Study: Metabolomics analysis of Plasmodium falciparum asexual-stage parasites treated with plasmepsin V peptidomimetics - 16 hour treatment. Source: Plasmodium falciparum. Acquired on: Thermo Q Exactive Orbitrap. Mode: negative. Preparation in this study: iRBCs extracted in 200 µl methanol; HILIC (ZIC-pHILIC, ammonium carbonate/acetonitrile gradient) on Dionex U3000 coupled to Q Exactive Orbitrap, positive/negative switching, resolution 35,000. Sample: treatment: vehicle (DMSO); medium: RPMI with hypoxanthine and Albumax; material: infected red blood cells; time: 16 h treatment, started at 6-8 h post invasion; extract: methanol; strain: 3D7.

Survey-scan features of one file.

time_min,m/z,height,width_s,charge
13.86,128.901,9.9e4,11,-
13.86,166.861,7.6e4,16,-
13.86,256.236,6.9e4,8,-
13.88,292.073,1.6e5,13,-
13.88,240.794,9.7e4,17,-
13.88,244.787,8.2e4,16,-
13.88,488.236,8.0e4,13,-
13.88,508.085,7.5e4,10,-
13.88,294.070,5.2e4,10,-
13.89,318.720,1.9e5,16,-
13.89,209.067,1.9e5,15,-
13.89,412.032,1.6e5,14,-
13.89,126.904,1.3e5,16,-
13.89,145.051,7.9e4,10,-
13.89,464.589,7.1e4,8,-
13.89,319.990,6.2e4,10,-
13.89,545.038,6.1e4,5,-
13.89,285.046,5.4e4,12,-
13.89,321.987,5.3e4,9,-
13.89,96.922,5.1e4,10,-
13.91,316.723,2.2e5,17,-
13.91,294.732,9.4e4,9,-
13.91,320.718,7.8e4,17,-
13.91,468.583,6.1e4,7,-
13.91,394.651,5.9e4,13,-
13.91,170.997,5.3e4,10,-
13.92,94.925,2.3e5,15,-
13.92,186.829,1.8e5,19,-
13.92,408.627,1.4e5,14,-
13.92,242.790,1.3e5,17,-
13.92,390.656,1.1e5,13,-
13.92,96.958,9.8e4,24,-
13.92,144.870,9.3e4,10,-
13.92,410.624,9.1e4,10,-
13.92,466.586,8.4e4,13,-
13.92,242.080,7.3e4,11,-
13.92,540.518,6.7e4,6,-
13.92,210.932,6.0e4,8,-
13.92,110.934,5.3e4,10,-
13.94,208.935,1.8e5,10,-
13.94,248.054,1.5e5,18,-
13.94,418.113,1.3e5,10,-
13.94,392.653,1.1e5,12,-
13.94,146.867,9.7e4,10,-
13.94,96.980,9.5e4,4,-
13.94,96.965,7.6e4,7,-
13.94,196.064,7.1e4,21,-
13.94,245.043,7.1e4,24,-
13.94,388.660,5.8e4,11,-
13.94,296.730,5.0e4,7,-
13.94,395.920,4.9e4,5,-
13.96,239.077,2.1e5,20,-
13.96,314.726,1.2e5,17,-
13.96,101.024,1.0e5,9,-
13.96,482.559,9.9e4,11,-
13.96,108.937,9.2e4,26,-
13.96,338.690,5.5e4,15,-
13.97,166.028,3.1e5,11,-
13.97,330.077,2.4e5,17,-
13.97,330.700,2.2e5,15,-
13.97,406.629,1.7e5,10,-
13.97,336.691,1.7e5,16,-
13.97,347.075,1.6e5,14,-
13.97,374.213,6.8e4,12,-
13.97,556.493,6.2e4,8,-
13.97,261.073,5.4e4,15,-
13.97,334.072,5.3e4,13,-
13.99,112.896,2.8e5,25,-
13.99,305.045,1.9e5,25,-
13.99,329.153,1.2e5,15,-
13.99,262.759,1.1e5,11,-
13.99,484.557,9.7e4,10,-
13.99,480.563,9.0e4,10,-
13.99,96.981,8.5e4,7,-
13.99,404.632,7.3e4,10,-
14.02,168.025,1.3e5,9,-
14.02,193.035,6.8e4,15,-
14.02,440.826,6.4e4,8,-
14.03,94.925,1.4e5,5,-
14.03,438.828,1.1e5,10,-
14.05,249.109,5.4e4,11,-
14.07,366.893,1.4e5,10,-
14.07,217.001,1.4e5,8,-
14.08,364.895,3.0e5,14,-
14.08,174.828,1.6e5,13,-
14.08,389.834,1.4e5,11,-
14.08,96.963,1.2e5,19,-
14.08,96.980,1.1e5,7,-
14.08,597.387,5.7e4,21,-
14.10,288.966,3.3e5,14,-
14.10,215.077,2.6e5,15,-
14.10,217.008,2.4e5,7,-
14.10,290.963,2.0e5,16,-
14.10,136.863,1.8e5,39,-
14.10,216.990,1.8e5,11,-
14.10,218.067,1.4e5,11,-
14.10,401.991,1.0e5,16,-
14.10,99.970,1.0e5,22,-
14.10,237.125,8.9e4,13,-
14.11,136.892,3.2e5,40,-
